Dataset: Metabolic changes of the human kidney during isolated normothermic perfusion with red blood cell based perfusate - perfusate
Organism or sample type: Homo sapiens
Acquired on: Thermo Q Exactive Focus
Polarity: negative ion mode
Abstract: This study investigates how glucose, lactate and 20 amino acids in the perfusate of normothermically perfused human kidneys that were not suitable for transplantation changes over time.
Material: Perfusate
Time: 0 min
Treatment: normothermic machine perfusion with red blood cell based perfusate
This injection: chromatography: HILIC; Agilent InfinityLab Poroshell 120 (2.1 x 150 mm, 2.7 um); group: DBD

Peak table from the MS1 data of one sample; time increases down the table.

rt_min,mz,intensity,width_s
5.72,378.106,2.9e4,18
5.72,195.077,2.8e4,222
5.73,175.124,7.0e4,270
5.73,150.002,3.3e4,196
5.74,92.034,6.7e4,2
5.75,89.047,1.9e5,6
5.75,217.012,6.4e4,31
5.75,275.056,3.2e4,33
5.76,164.091,5.6e4,213
5.76,251.115,5.4e4,37
5.76,172.030,4.6e4,36
5.76,89.006,3.8e4,9
5.76,346.944,3.2e4,26
5.76,181.061,2.9e4,26
5.76,151.042,5.2e4,2
5.76,179.034,4.3e4,53
5.77,89.001,1.5e5,5
5.77,224.104,2.9e4,187
5.77,276.077,3.9e4,57
5.77,89.043,2.9e4,5
5.78,258.996,4.1e4,30
5.79,269.088,2.3e5,53
5.79,132.035,5.9e4,92
5.79,188.049,4.4e4,2
5.79,191.107,4.1e4,197
5.79,392.959,4.0e4,34
5.79,133.031,2.0e5,92
5.79,172.088,1.2e5,329
5.79,157.011,9.0e4,93
5.79,237.005,6.5e4,52
5.79,150.075,4.5e4,226
5.79,243.968,4.1e4,35
5.79,214.081,2.8e4,4
5.80,147.056,3.7e4,152
5.80,89.002,1.4e5,2
5.80,276.135,3.1e4,23
5.81,163.008,4.7e4,92
5.82,235.120,5.8e4,262
5.83,151.042,4.7e4,10
5.83,89.043,3.0e4,1
5.84,119.070,2.8e4,7
5.85,89.047,1.8e5,4
5.86,92.034,5.9e4,1
5.86,217.030,1.2e5,76
5.89,119.069,2.8e4,30
5.90,129.017,9.6e4,98
5.92,89.047,1.6e5,5
5.92,92.034,7.8e4,4
5.92,89.006,3.1e4,15
5.93,89.002,1.6e5,5
5.93,89.046,8.6e4,3
5.94,195.048,4.9e4,65
5.95,92.034,7.8e4,2
5.98,92.034,7.2e4,1
6.00,283.030,4.0e4,65
6.01,349.074,1.7e5,209
6.01,92.034,8.5e4,2
6.04,89.047,1.3e5,6
6.05,177.038,3.9e4,22
6.06,89.001,1.2e5,4
6.07,116.010,5.4e4,268
6.08,151.042,4.6e4,25
6.09,173.006,2.9e4,91
6.11,155.874,3.4e4,83
6.11,248.079,3.1e4,8
6.12,89.002,1.1e5,3
6.14,89.001,9.5e4,2
6.15,89.047,1.1e5,8
6.17,171.947,3.0e4,74
6.17,148.096,1.1e5,269
6.17,92.034,8.7e4,6
6.18,89.002,1.1e5,8
6.18,89.046,7.6e4,3
6.20,134.080,4.0e4,106
6.31,89.002,9.5e4,4
6.35,89.001,8.7e4,4
6.36,89.047,4.7e4,2
6.38,192.078,4.9e4,244
6.40,171.831,7.8e4,147
6.43,89.047,8.2e4,4
6.44,169.834,1.5e5,158
6.44,92.034,1.0e5,14
6.45,135.045,5.3e4,308
6.45,139.016,2.9e4,141
6.46,285.270,3.2e4,135
6.50,167.837,1.3e5,125
6.50,203.035,4.2e4,80
6.55,89.047,6.6e4,3
6.60,176.983,4.0e4,69
6.63,89.047,6.4e4,5
6.65,111.020,9.7e4,425
6.69,89.002,6.1e4,5
6.72,89.047,5.6e4,3
6.75,89.002,6.0e4,5
6.77,89.047,5.9e4,5
6.79,103.040,1.8e5,51
6.82,89.002,5.0e4,5
6.92,228.205,3.4e4,209
6.93,89.002,4.3e4,13
6.97,89.047,4.1e4,7
7.05,89.001,3.6e4,13
7.14,120.035,1.7e5,215
7.14,89.047,3.4e4,5
7.18,554.346,3.3e4,32
7.29,89.002,3.2e4,8
7.33,105.989,3.3e4,111
7.34,89.002,2.9e4,5
7.41,284.117,3.3e4,26
7.41,166.835,3.0e4,41
7.46,282.097,1.7e5,41
7.46,167.834,3.3e4,29
7.46,105.017,1.3e5,99
7.46,140.986,8.0e4,118
7.47,74.033,3.6e4,186
7.47,196.903,3.1e4,52
7.48,388.975,7.7e4,37
7.48,310.997,7.1e4,49
7.48,284.097,3.1e4,19
7.51,151.022,5.0e4,71
7.51,243.035,3.1e4,54
7.51,165.837,1.9e5,69
7.51,469.177,6.0e4,25
7.53,192.911,3.8e4,63
7.54,163.840,2.0e5,63
7.54,247.049,3.6e4,31
7.54,265.060,3.2e4,31
7.54,329.008,2.8e4,50
7.54,332.084,9.4e4,88
7.56,107.016,4.6e4,82
7.58,207.139,2.9e4,219
7.58,282.090,2.8e4,28
7.60,127.001,2.1e5,77
7.61,104.021,6.5e4,93
7.62,158.033,3.0e4,71
7.65,222.058,3.0e4,12
7.66,327.023,5.3e4,31
7.66,483.119,3.9e4,27
7.66,324.030,3.6e4,28
7.68,119.000,3.2e4,28
7.68,286.999,3.3e4,60
7.69,325.026,1.4e5,36
7.69,245.043,8.0e4,45
7.69,230.078,3.5e4,30
7.70,351.049,3.3e4,36
7.71,225.061,6.0e4,37
7.72,283.029,3.2e4,51
7.72,222.046,1.7e5,50
7.72,225.054,5.3e4,38
7.74,283.007,6.4e4,63
7.75,209.067,3.3e4,25
7.75,474.137,3.1e4,46
7.76,75.000,3.6e4,51
7.76,119.070,3.4e4,10
7.77,145.030,5.1e4,59
7.77,232.105,3.3e4,33
7.78,222.058,3.3e4,38
7.79,278.981,9.9e4,62
7.79,169.025,3.1e4,66
7.80,131.044,5.3e4,55
7.80,214.047,4.7e4,112
7.80,144.866,2.9e4,36
7.81,211.072,1.5e5,55
7.81,143.023,1.1e5,60
7.82,272.062,6.1e4,42
7.82,244.897,3.2e4,32
7.82,288.053,8.9e4,52
7.82,207.058,4.1e4,61
7.82,100.030,2.9e4,40
7.83,274.068,4.0e4,31
7.83,283.998,6.6e4,57
7.83,148.052,4.5e4,46
7.83,441.316,2.9e4,25
7.85,565.229,9.5e4,34
7.85,264.072,3.0e4,29
7.86,373.125,2.5e5,43
7.86,190.859,1.3e5,44
7.86,370.156,9.0e4,39
7.86,267.079,8.7e4,51
7.86,372.129,6.7e4,36
7.86,223.080,4.5e4,33
7.86,210.076,3.7e4,43
7.86,119.069,3.3e4,45
7.86,380.169,1.6e5,42
7.86,365.139,1.4e5,38
7.86,352.045,1.2e5,49
7.87,475.133,1.1e5,45
7.90,393.141,6.0e4,47
7.90,381.149,4.3e4,36
7.90,273.092,5.9e4,32
7.90,292.079,3.6e4,24
7.90,71.014,3.5e4,63
7.91,136.051,2.2e5,55
7.91,161.045,1.2e5,52
7.91,249.068,2.9e4,45
7.93,247.068,2.5e5,46
7.93,168.089,2.9e4,51
7.93,124.066,6.8e4,54
7.93,117.038,4.0e4,51
7.94,161.935,5.4e4,133
7.94,138.860,3.8e4,29
7.96,217.878,5.3e4,35
7.96,119.069,3.5e4,8
7.96,143.035,7.5e4,61
7.96,205.051,3.7e4,58
7.97,224.073,1.8e5,57
7.97,379.170,4.5e4,30
7.97,118.927,3.3e4,70
7.98,327.100,1.6e5,42
7.98,250.076,1.1e5,42
7.98,453.162,3.4e4,35
7.98,301.104,3.1e4,35
7.98,276.131,2.8e4,35
7.99,192.856,8.8e4,39
7.99,166.062,7.0e4,52
7.99,274.104,3.1e4,46
8.00,180.059,6.5e4,41
8.00,240.080,5.2e4,43
8.00,377.146,4.6e4,45
8.00,277.059,3.0e4,63
8.00,243.055,3.0e4,41
8.00,186.045,7.1e4,2
8.00,216.036,6.2e4,52
8.02,137.035,8.0e4,133
8.02,187.080,1.5e5,52
8.02,156.027,6.7e4,57
8.03,372.183,9.6e4,38
8.04,183.069,3.7e4,35
8.05,156.912,6.7e4,40
8.05,564.231,3.1e4,21
8.05,247.101,1.2e5,49
8.05,89.043,6.8e4,45
8.05,117.049,2.9e4,53
8.07,154.062,2.0e5,55
8.07,91.031,3.1e4,47
8.08,135.027,3.6e4,41
8.08,159.887,3.1e4,24
8.08,90.019,1.3e5,56
8.10,178.944,3.5e4,38
8.10,113.024,7.5e4,54
8.10,454.151,5.2e4,59
8.11,167.021,3.9e4,15
8.13,119.069,3.7e4,5
8.14,123.027,4.2e4,90
8.15,367.027,3.6e4,44
8.16,472.162,3.7e4,49
8.16,119.001,3.2e4,3
8.16,183.060,3.0e4,34
8.19,119.000,3.9e4,9
8.20,367.155,5.3e4,18
8.21,119.070,3.4e4,5
8.22,218.051,1.0e5,26
8.22,75.009,6.9e4,27
8.22,266.088,5.0e4,31
8.22,125.900,4.0e4,5
8.23,271.103,4.9e4,24
8.27,163.061,6.5e4,25
8.27,332.129,1.0e5,9
8.27,379.081,7.6e4,40
8.27,292.115,6.2e4,11
8.28,374.145,1.8e5,19
8.28,147.049,6.7e4,9
8.28,227.077,4.9e4,20
8.29,210.038,1.1e5,7
8.29,116.035,3.9e4,18
8.30,308.098,1.1e5,7
8.30,315.142,8.4e4,7
8.30,369.120,7.1e4,17
8.30,249.061,5.5e4,14
8.30,130.039,5.1e4,8
8.30,125.900,3.5e4,7
8.30,415.121,1.1e5,9
8.30,328.124,4.1e4,11
8.30,107.016,3.8e4,100
8.31,313.115,7.7e4,5
8.31,150.017,4.0e4,8
8.31,203.053,3.4e4,27
8.31,306.993,3.3e4,22
8.31,129.032,3.0e4,8
8.32,227.960,2.0e5,8
8.32,213.013,8.3e4,7
8.32,284.049,7.3e4,24
8.32,185.993,5.6e4,6
8.32,376.144,5.5e4,17
8.32,376.164,4.7e4,16
8.32,279.060,4.4e4,5
8.34,183.075,5.7e4,27
8.34,242.096,4.5e4,23
8.34,207.068,3.7e4,25
8.35,186.045,8.5e4,1
8.36,125.900,2.8e4,4
8.36,285.045,2.4e5,28
8.36,245.071,5.5e4,15
8.37,286.025,5.9e4,72
8.37,215.129,4.9e4,14
8.38,223.056,5.9e4,2
8.38,279.089,1.0e5,21
8.38,303.100,5.0e4,45
8.38,278.093,2.8e4,25
8.40,127.076,9.0e4,14
8.40,370.138,5.8e4,11
8.41,270.034,8.0e4,11
8.41,243.015,4.0e4,11
8.42,365.120,6.3e4,8
8.42,165.075,4.3e4,17
8.42,367.135,1.6e5,9
8.42,267.060,7.6e4,9
8.42,372.163,6.1e4,9
8.42,280.997,4.2e4,17
8.43,186.054,3.9e4,9
8.43,213.963,3.2e4,107
8.44,284.982,1.5e5,21
8.47,125.900,3.6e4,7
8.47,336.081,2.8e4,10
8.50,147.946,3.1e4,57
8.51,191.031,4.0e4,8
8.52,140.986,9.6e4,23
8.54,213.004,4.1e4,71
8.56,125.900,3.7e4,10
8.59,173.045,4.2e4,12
8.59,119.001,3.4e4,9
8.60,138.987,3.3e4,197
8.61,309.105,3.2e4,15
8.62,346.993,3.4e4,13
8.62,119.070,3.2e4,6
8.63,129.019,5.1e4,15
8.63,123.902,1.0e5,80
8.65,187.072,2.0e5,23
8.65,196.903,5.6e4,49
8.65,207.038,5.2e4,10
8.67,309.085,5.4e4,9
8.67,131.035,5.4e4,22
8.67,248.053,4.6e4,10
8.68,472.142,6.7e4,22
8.68,371.121,4.6e4,8
8.69,195.906,2.1e5,62
8.69,125.900,3.7e4,5
8.69,315.041,3.5e4,36
8.69,222.947,3.2e4,23
8.70,216.853,2.9e4,19
8.71,140.986,8.2e4,4
8.72,125.900,3.1e4,4
8.74,129.019,5.3e4,4
8.74,287.082,7.4e4,27
8.78,182.997,3.2e4,12
8.78,192.911,7.7e4,55
8.79,125.900,3.5e4,11
8.79,180.957,3.4e4,90
8.84,155.874,3.2e4,86
8.85,140.986,9.5e4,10
8.85,201.113,4.4e4,22
8.87,125.900,3.4e4,13
8.89,119.000,3.5e4,15
8.90,203.082,1.4e5,14
8.90,186.017,3.4e4,30
8.90,250.068,3.0e4,25
8.93,140.986,8.4e4,3
8.97,171.077,6.3e4,29
8.97,140.986,9.1e4,3
8.97,287.081,8.9e4,18
8.97,314.118,7.6e4,12
8.97,129.019,5.1e4,40
8.97,191.031,3.6e4,12
8.98,227.960,6.0e4,12
8.98,176.983,8.2e4,97
8.98,119.069,3.8e4,10
8.98,213.012,2.8e4,13
8.99,362.016,4.3e4,24
9.00,96.986,6.0e4,10
9.04,125.900,2.9e4,9
9.06,171.831,2.8e4,35
9.08,167.837,4.5e4,32
9.10,154.965,2.5e5,13
9.10,140.986,9.7e4,4
9.13,165.837,5.9e4,34
9.13,189.861,3.8e4,14
9.14,192.856,1.3e5,26
9.14,245.894,1.0e5,17
9.14,217.878,1.0e5,28
9.14,216.880,1.0e5,16
9.14,96.986,6.0e4,6
9.14,218.876,5.4e4,15
9.14,219.875,3.5e4,26
9.14,119.000,3.8e4,13
9.15,348.104,5.5e4,42
9.16,163.840,6.2e4,28
9.16,190.859,2.0e5,27
9.16,119.069,3.8e4,7
9.17,244.897,4.9e4,25
9.18,243.899,2.5e5,18
9.18,167.021,5.7e4,47
9.18,306.130,5.5e4,33
9.18,144.866,4.2e4,22
9.21,140.986,9.1e4,4
9.23,287.081,8.1e4,13
9.23,243.135,7.4e4,36
9.23,96.986,5.3e4,2
9.25,114.020,3.9e4,141
9.27,119.000,4.3e4,8
9.29,134.973,3.1e4,59
9.31,207.038,2.8e4,11
